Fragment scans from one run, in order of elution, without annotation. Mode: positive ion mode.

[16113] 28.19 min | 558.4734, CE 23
strong (>30%): 74.0141 105.9413 198.8664 202.1753 332.1095 383.0510 502.2621

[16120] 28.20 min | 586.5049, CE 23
strong (>30%): 66.8504 68.2803 85.0984 125.2882 186.4671 284.4047 371.6638

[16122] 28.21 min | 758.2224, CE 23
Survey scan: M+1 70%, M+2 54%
strong (>30%): 281.0509 299.0618 355.0703 359.0285 415.0372 429.0888 503.1072
medium (5-30%): 149.0452 167.0558 221.0846 225.0429 239.0955 295.1039 341.0197 758.2239

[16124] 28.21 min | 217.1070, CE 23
strong (>30%): 217.1084
medium (5-30%): 55.0585 155.0704

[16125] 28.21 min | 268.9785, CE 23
strong (>30%): 55.3026 55.9490 102.6755 189.8758 198.6616

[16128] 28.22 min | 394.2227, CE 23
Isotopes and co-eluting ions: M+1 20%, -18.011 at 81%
strong (>30%): 105.0197 127.0407 203.0027 254.7822 344.3286

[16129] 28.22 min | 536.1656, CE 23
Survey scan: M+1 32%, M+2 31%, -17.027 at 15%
strong (>30%): 281.0510 299.0620 415.0357 503.1086
medium (5-30%): 143.8336 183.8846 227.9967

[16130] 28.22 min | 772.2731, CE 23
strong (>30%): 119.8566 180.1437 188.1042 202.0885 295.1038 357.7089 693.4001

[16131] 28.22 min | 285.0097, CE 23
strong (>30%): 66.5730 87.6134 105.1893 108.3279 128.4608 137.5905 187.9898

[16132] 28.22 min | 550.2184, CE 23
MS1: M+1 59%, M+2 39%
strong (>30%): 158.8004 158.8596 221.2316 464.4108

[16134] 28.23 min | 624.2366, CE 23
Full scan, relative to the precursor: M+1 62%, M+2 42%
strong (>30%): 65.9968 68.9290 99.0252 113.0381 135.9138 178.8356 206.2336 257.0893 307.1863 529.2361 529.4648

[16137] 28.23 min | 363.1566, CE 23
strong (>30%): 363.1573
medium (5-30%): 78.1070 82.9753 198.7840 320.8758

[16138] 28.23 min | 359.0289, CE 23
strong (>30%): 69.0296 130.0653 132.9078 161.8431 238.1403 329.6765

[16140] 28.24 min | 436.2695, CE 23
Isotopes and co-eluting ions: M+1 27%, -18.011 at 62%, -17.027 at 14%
strong (>30%): 53.0190 188.8784 259.7619 259.7788 294.1996 315.7375

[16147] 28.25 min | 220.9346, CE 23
strong (>30%): 68.9707 90.9767
medium (5-30%): 77.9588

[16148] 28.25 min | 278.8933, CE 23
strong (>30%): 92.0496 162.0280 222.8423

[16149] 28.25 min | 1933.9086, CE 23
strong (>30%): 233.4943 400.4712

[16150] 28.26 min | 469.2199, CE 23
strong (>30%): 140.1285 469.2198
medium (5-30%): 50.9437 51.9446 78.9850 94.9180 142.8549 173.8797 223.1263 243.0736 319.3369

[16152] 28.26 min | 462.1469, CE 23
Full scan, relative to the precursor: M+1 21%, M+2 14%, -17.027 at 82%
strong (>30%): 51.0313 78.0436 395.2119 440.9734

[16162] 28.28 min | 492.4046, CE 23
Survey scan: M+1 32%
strong (>30%): 92.9700 97.1277 173.9032 264.9688 323.4030 373.9403

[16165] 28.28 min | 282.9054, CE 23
strong (>30%): 215.1827 227.1295

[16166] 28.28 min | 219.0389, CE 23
strong (>30%): 219.0380
medium (5-30%): 58.9718 66.0736 67.9827 68.0708 75.0255 94.9797 192.2290 197.7716

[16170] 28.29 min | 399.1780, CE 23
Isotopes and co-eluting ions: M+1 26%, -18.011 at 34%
strong (>30%): 399.1778
weak (<5%): 138.9604 172.9096 229.0258

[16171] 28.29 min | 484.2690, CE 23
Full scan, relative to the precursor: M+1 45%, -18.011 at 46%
strong (>30%): 65.0566 65.0836 285.8853 336.8535 428.8408

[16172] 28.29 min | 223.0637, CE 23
strong (>30%): 223.0638
medium (5-30%): 50.9503 84.0205 93.9090 94.1092 127.0184 207.9441

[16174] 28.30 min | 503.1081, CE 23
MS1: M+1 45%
strong (>30%): 299.0611 415.0372
medium (5-30%): 53.9517 59.9588 117.9336 128.1198 273.7172 281.0518 312.0760 312.7250 439.0198

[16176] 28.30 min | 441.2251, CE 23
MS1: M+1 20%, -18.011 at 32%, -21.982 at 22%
strong (>30%): 441.2244
medium (5-30%): 320.8222 392.7521
weak (<5%): 164.9644 247.9445 394.2597 434.2454

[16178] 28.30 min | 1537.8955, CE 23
strong (>30%): 202.1216 226.1338 285.4799 289.6566 464.6251 597.8972 926.7492

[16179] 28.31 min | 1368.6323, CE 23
strong (>30%): 142.9355 194.0146 313.3373 317.3182 663.2250 1324.5371

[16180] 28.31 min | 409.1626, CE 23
strong (>30%): 409.1626
medium (5-30%): 92.0643 163.0242 175.1227

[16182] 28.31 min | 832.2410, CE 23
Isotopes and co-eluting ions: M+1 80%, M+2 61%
strong (>30%): 355.0699
medium (5-30%): 180.0911 239.0952 269.0518 281.0519 299.0621 344.0678 350.8997 359.0291 415.0363 429.0888 464.3799 503.1064 527.1473 823.3352 828.4050

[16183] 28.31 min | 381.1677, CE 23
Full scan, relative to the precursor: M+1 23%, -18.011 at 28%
strong (>30%): 381.1667
medium (5-30%): 61.9156 64.8842 88.9782 273.7244

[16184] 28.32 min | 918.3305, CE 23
strong (>30%): 293.9066 431.2191 459.4521 528.3393 694.9509 707.0066

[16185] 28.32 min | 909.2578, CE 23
strong (>30%): 94.9392 117.9298 717.0201 724.6263

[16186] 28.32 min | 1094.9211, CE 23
strong (>30%): 134.1463 156.1339 452.8670 589.8260 960.6208

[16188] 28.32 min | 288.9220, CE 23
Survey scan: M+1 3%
strong (>30%): 89.9378 90.9767 220.9347

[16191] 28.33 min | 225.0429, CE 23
strong (>30%): 85.0154 101.0110 202.0888 225.0430

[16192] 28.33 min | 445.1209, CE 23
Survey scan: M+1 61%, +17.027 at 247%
strong (>30%): 117.1309 146.8753 178.0173 263.0648 294.7384 323.2847 334.8221 359.0268

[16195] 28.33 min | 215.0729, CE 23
strong (>30%): 111.9650 186.9225 215.0726

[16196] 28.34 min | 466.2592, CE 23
strong (>30%): 61.8980 104.1427 120.9455 129.1435 340.8611

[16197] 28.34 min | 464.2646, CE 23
strong (>30%): 111.9597 131.0070 136.8890 169.8469 264.8595 279.9397 457.0318

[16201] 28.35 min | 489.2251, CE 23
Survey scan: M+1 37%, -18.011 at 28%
strong (>30%): 203.0850 489.2251
medium (5-30%): 155.0351 196.7719 254.1557 257.1245 409.7756 449.9964

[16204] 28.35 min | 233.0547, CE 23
strong (>30%): 233.0545
medium (5-30%): 56.8486 58.4766 64.6786 66.2668 72.4921 88.9780 103.4243 115.6537 139.3137 145.6834

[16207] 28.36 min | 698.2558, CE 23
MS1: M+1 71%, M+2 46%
strong (>30%): 162.9987 170.9669 221.0846 239.0952 254.9900 284.7990 290.1279 295.1026 349.0220 366.1176 369.1214 422.4696 581.4539 581.7538 655.5930 670.8503

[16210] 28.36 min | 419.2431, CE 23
strong (>30%): 70.8984 231.0367 355.9904 399.1136

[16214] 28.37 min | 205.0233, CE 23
strong (>30%): 205.0233
medium (5-30%): 84.8807 88.9782 152.0438

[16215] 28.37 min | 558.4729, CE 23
strong (>30%): 125.8391 178.8162 270.8649 313.1340 330.0598

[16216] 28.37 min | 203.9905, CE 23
strong (>30%): 203.9904
medium (5-30%): 121.9168 126.0700

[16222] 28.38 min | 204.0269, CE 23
strong (>30%): 204.0269
medium (5-30%): 67.0233 88.9781 120.1610 167.8627

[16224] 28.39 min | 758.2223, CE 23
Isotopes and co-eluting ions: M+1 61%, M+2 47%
strong (>30%): 281.0508 299.0617 355.0703 359.0279 415.0367 429.0888 503.1073
medium (5-30%): 149.0447 167.0556 221.0847 225.0431 239.0951 295.1041 341.0189
weak (<5%): 104.9223 120.1517 645.6087

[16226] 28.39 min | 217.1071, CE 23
strong (>30%): 217.1077
medium (5-30%): 51.9904 137.9279 197.1584

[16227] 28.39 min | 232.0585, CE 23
strong (>30%): 232.0580
medium (5-30%): 89.9709 151.8685 183.0718 199.0943 225.0026

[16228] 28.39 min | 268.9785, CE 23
strong (>30%): 54.6471 67.1049 68.2508 91.9462 150.6100 171.8672 186.8925

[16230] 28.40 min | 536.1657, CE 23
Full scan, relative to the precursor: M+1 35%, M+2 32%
strong (>30%): 95.9785 159.8048 281.0518 299.0623 415.0362
medium (5-30%): 192.0433

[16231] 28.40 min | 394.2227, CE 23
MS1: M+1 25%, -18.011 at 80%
strong (>30%): 50.8266 58.7806 64.5960 68.2265 70.2903 77.1255 78.3500 83.5647 103.3358 297.7376 334.0879

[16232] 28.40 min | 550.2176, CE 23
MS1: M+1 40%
strong (>30%): 105.9491 116.0219 152.1003 332.7067

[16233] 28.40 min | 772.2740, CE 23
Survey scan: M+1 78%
strong (>30%): 82.2485 88.1838 92.9300 121.1768 134.8021 135.5959 291.2877 295.1024

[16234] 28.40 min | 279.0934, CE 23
strong (>30%): 113.8594 203.1993 279.0934
medium (5-30%): 51.8987

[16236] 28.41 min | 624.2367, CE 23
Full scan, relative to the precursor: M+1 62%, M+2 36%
strong (>30%): 87.0859 239.0950 248.0032 295.1023

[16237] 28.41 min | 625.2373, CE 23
strong (>30%): 132.0246 163.9895 174.1610 226.9811 246.2751 305.2779 391.7561 527.8145

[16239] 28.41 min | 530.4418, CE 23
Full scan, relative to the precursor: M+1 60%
strong (>30%): 73.3603 90.8809 138.0615 142.4626 211.4352 213.4717 528.7139

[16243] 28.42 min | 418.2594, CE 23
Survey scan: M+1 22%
strong (>30%): 74.1021 161.8323 265.8325 288.2945 344.9477

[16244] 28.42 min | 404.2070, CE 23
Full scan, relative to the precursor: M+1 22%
strong (>30%): 61.0636 76.1038 83.9988 87.0786 126.9926 272.7924

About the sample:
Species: Homo sapiens
Acquired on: Thermo Orbitrap Exploris 240
Preparation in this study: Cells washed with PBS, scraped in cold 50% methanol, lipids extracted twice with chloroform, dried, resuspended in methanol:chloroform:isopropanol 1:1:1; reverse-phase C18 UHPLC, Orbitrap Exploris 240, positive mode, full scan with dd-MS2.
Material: cultured fibroblast cells
Strain: HFF-hTERT fibroblasts
Treatment: mock infection
Time: 72 hours post infection
Sample: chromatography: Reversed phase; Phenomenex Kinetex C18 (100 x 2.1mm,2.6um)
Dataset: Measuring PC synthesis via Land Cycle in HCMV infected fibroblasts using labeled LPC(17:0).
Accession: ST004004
